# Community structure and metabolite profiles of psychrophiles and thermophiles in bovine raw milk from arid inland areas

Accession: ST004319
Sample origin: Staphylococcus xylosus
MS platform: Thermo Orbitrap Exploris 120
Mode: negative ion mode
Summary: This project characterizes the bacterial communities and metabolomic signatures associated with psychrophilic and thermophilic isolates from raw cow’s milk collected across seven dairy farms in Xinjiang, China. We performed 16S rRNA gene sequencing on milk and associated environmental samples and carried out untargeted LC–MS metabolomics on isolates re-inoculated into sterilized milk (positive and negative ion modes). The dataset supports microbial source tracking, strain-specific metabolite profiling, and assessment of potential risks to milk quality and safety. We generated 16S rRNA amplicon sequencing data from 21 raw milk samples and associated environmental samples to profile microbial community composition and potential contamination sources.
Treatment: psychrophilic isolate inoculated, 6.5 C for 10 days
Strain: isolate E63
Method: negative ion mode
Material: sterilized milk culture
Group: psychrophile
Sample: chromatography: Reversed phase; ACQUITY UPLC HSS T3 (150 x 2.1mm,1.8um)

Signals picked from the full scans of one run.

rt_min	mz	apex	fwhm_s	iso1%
6.81	688.4938	1.8e5	22	-
6.81	712.4885	1.7e5	15	-
6.81	367.3224	1.4e5	5	-
6.81	778.5639	1.4e5	13	-
6.81	957.7388	1.2e5	2	-
6.81	470.2145	1.1e5	6	-
6.81	539.0762	1.1e5	9	-
6.81	807.4602	1.8e5	5	-
6.81	746.6375	1.7e5	34	-
6.81	768.5613	1.4e5	12	-
6.81	975.5925	1.4e5	4	-
6.81	549.8592	1.4e5	6	-
6.81	698.4856	1.3e5	9	-
6.81	690.5830	1.3e5	10	-
6.82	740.5243	1.5e5	13	-
6.82	483.3292	1.4e5	7	-
6.82	752.5182	1.4e5	5	-
6.82	710.4711	1.3e5	5	-
6.82	862.5548	1.2e5	4	-
6.82	377.2330	1.1e5	3	-
6.82	730.5790	1.0e5	9	-
6.82	740.4823	1.0e5	5	-
6.82	778.3933	8.6e4	3	-
6.82	847.6503	1.9e5	13	-
6.82	833.5211	1.8e5	6	-
6.82	421.2638	1.7e5	2	-
6.82	752.3752	1.6e5	10	-
6.82	686.4777	1.5e5	9	-
6.82	658.4745	1.5e5	6	-
6.82	887.5650	1.4e5	4	-
6.82	629.5203	1.2e5	3	-
6.82	855.6614	1.1e5	3	-
6.82	529.2903	1.1e5	3	-
6.82	595.3886	1.1e5	3	-
6.82	914.7196	1.1e5	3	-
6.82	877.5585	9.7e4	2	-
6.83	707.4895	1.8e5	6	-
6.83	351.2214	1.4e5	3	-
6.83	449.1361	1.2e5	2	-
6.83	588.5120	1.2e5	6	-
6.83	903.5930	1.1e5	1	-
6.83	612.1170	9.9e4	3	-
6.83	652.4127	1.8e5	2	-
6.83	578.4529	1.6e5	6	-
6.83	395.2287	1.6e5	4	-
6.83	703.4574	1.5e5	6	-
6.83	519.4106	1.4e5	2	-
6.83	213.0959	1.3e5	2	-
6.83	756.3576	9.0e4	3	-
6.84	339.1402	1.8e5	3	-
6.84	634.4731	1.6e5	3	-
6.84	615.3260	1.5e5	3	-
6.84	172.9583	9.1e4	2	-
6.84	256.2369	1.1e5	2	-
6.85	282.2526	9.6e4	1	-
6.85	375.2579	1.9e5	34	-
6.85	876.5068	1.3e5	8	-
6.85	980.7615	1.3e5	2	-
6.86	736.4864	1.7e5	4	-
6.86	615.5406	1.3e5	6	-
6.86	712.9887	1.1e5	2	-
6.86	862.5546	1.1e5	3	-
6.86	812.3425	1.0e5	5	-
6.87	766.6245	1.9e5	11	-
6.87	582.3814	1.9e5	8	-
6.87	546.3852	1.9e5	1	-
6.87	930.7010	1.7e5	15	-
6.87	903.7539	1.7e5	17	-
6.87	788.5474	1.6e5	13	-
6.87	692.1382	1.5e5	28	-
6.87	803.5682	1.5e5	12	-
6.87	702.5135	1.5e5	14	-
6.87	373.0457	1.4e5	4	-
6.87	888.6802	1.4e5	12	-
6.87	615.3979	1.4e5	5	-
6.87	520.1782	1.3e5	19	-
6.87	861.6419	1.2e5	1	-
6.87	525.3632	1.1e5	1	-
6.87	213.9642	1.1e5	4	-
6.87	311.1694	1.1e5	4	-
6.87	955.1871	9.1e4	2	-
6.87	681.5104	1.7e5	8	-
6.87	783.5935	1.7e5	12	-
6.87	405.0900	1.4e5	20	-
6.87	533.2290	1.4e5	14	-
6.87	477.3259	1.4e5	2	-
6.87	606.4104	1.4e5	3	-
6.87	726.1577	1.4e5	3	-
6.87	748.5243	1.2e5	11	-
6.87	951.5139	1.2e5	8	-
6.87	698.3883	1.2e5	3	-
6.87	544.2810	1.1e5	3	-
6.87	125.9292	1.0e5	7	-
6.87	104.1921	9.3e4	14	-
6.87	642.3803	1.7e5	12	-
6.87	508.1052	8.0e4	2	-
6.88	823.5405	1.3e5	2	-
6.88	769.5746	1.2e5	4	-
6.88	474.3765	1.1e5	2	-
6.88	419.0517	1.1e5	5	-
6.88	458.3734	1.0e5	2	-
6.89	734.5075	1.2e5	2	-
6.90	697.2535	9.4e4	5	-
6.90	509.3316	1.8e5	1	-
6.90	676.4981	1.7e5	13	-
6.90	494.3012	1.4e5	3	-
6.90	374.2917	1.2e5	2	-
6.91	371.2237	1.7e5	2	-
6.91	698.6316	1.5e5	13	-
6.91	470.2143	1.3e5	6	-
6.91	688.3574	1.8e5	2	-
6.91	811.3404	1.7e5	12	-
6.91	391.2526	1.5e5	14	-
6.91	424.4250	1.5e5	18	-
6.91	814.4781	1.3e5	3	-
6.91	707.1496	1.2e5	3	-
6.92	814.5616	1.7e5	19	-
6.92	743.5483	1.7e5	19	-
6.92	980.7627	1.7e5	5	-
6.92	902.5244	1.6e5	13	-
6.92	930.6092	1.6e5	13	-
6.92	670.4555	1.4e5	20	-
6.92	112.9859	1.3e5	6	-
6.92	773.0989	1.3e5	2	-
6.92	698.3881	1.2e5	3	-
6.92	726.5022	1.6e5	3	-
6.92	827.1610	1.6e5	4	-
6.92	822.3711	1.5e5	13	-
6.92	931.5525	1.4e5	7	-
6.92	770.5250	1.4e5	3	-
6.92	698.4864	1.4e5	6	-
6.92	566.3635	1.2e5	3	-
6.92	239.0673	9.6e4	3	-
6.93	325.2178	1.4e5	3	-
6.93	745.3939	1.2e5	3	-
6.94	597.1574	1.8e5	16	-
6.94	886.5553	1.6e5	17	-
6.94	311.2600	1.5e5	3	-
6.94	585.2991	1.4e5	9	-
6.94	501.3627	1.3e5	1	-
6.94	887.7578	1.2e5	4	-
6.94	669.0864	1.1e5	3	-
6.94	272.9713	1.1e5	2	-
6.94	699.5985	1.1e5	3	-
6.94	529.2899	1.0e5	3	-
6.94	724.9891	1.9e5	16	-
6.94	788.5471	1.8e5	3	-
6.94	524.3345	1.6e5	12	-
6.94	675.3937	1.6e5	4	-
6.94	285.2439	1.4e5	2	-
6.94	761.5357	1.3e5	13	-
6.95	707.4899	1.8e5	4	-
6.95	720.4904	1.8e5	27	-
6.95	377.2480	1.6e5	16	-
6.95	876.5052	1.1e5	1	-
6.95	703.5292	1.5e5	15	-
6.95	719.3557	1.3e5	9	-
6.95	754.5466	1.3e5	4	-
6.96	721.5021	1.6e5	7	-
6.96	897.5629	1.4e5	4	-
6.96	704.3881	1.4e5	3	-
6.96	649.0899	1.3e5	2	-
6.96	333.2652	1.3e5	3	-
6.96	256.2368	1.1e5	4	-
6.96	381.3378	1.0e5	3	-
6.96	615.3978	9.7e4	1	-
6.96	369.1446	9.6e4	3	-
6.96	311.1693	1.4e5	5	-
6.96	520.1781	1.4e5	9	-
6.96	662.2787	1.3e5	5	-
6.96	716.6014	1.3e5	6	-
6.96	690.5832	1.2e5	3	-
6.96	347.0114	1.1e5	8	-
6.96	822.5779	1.1e5	1	-
6.96	685.4832	1.1e5	2	-
6.97	582.1430	1.2e5	2	-
6.97	986.7594	1.2e5	13	-
6.97	659.5310	1.1e5	3	-
6.97	615.4509	1.9e5	3	-
6.97	789.1716	1.6e5	3	-
6.97	714.6241	1.5e5	14	-
6.97	759.5196	1.4e5	20	-
6.97	327.1127	1.4e5	5	-
6.97	699.9821	1.4e5	3	-
6.97	731.6520	1.2e5	2	-
6.97	632.1717	1.2e5	3	-
6.97	911.6998	1.0e5	2	-
6.97	783.5943	1.2e5	3	-
6.97	612.1159	1.1e5	2	-
6.98	768.5620	1.5e5	1	-
6.98	473.3679	1.3e5	2	-
6.99	622.1928	1.6e5	8	-
6.99	529.3943	1.4e5	4	-
6.99	678.5002	1.1e5	3	-
6.99	213.9641	1.4e5	2	-
6.99	544.2812	1.1e5	3	-
6.99	298.2475	9.4e4	2	-
6.99	666.6050	9.0e4	1	-
7.00	828.6780	1.6e5	12	-
7.00	661.4926	1.5e5	5	-
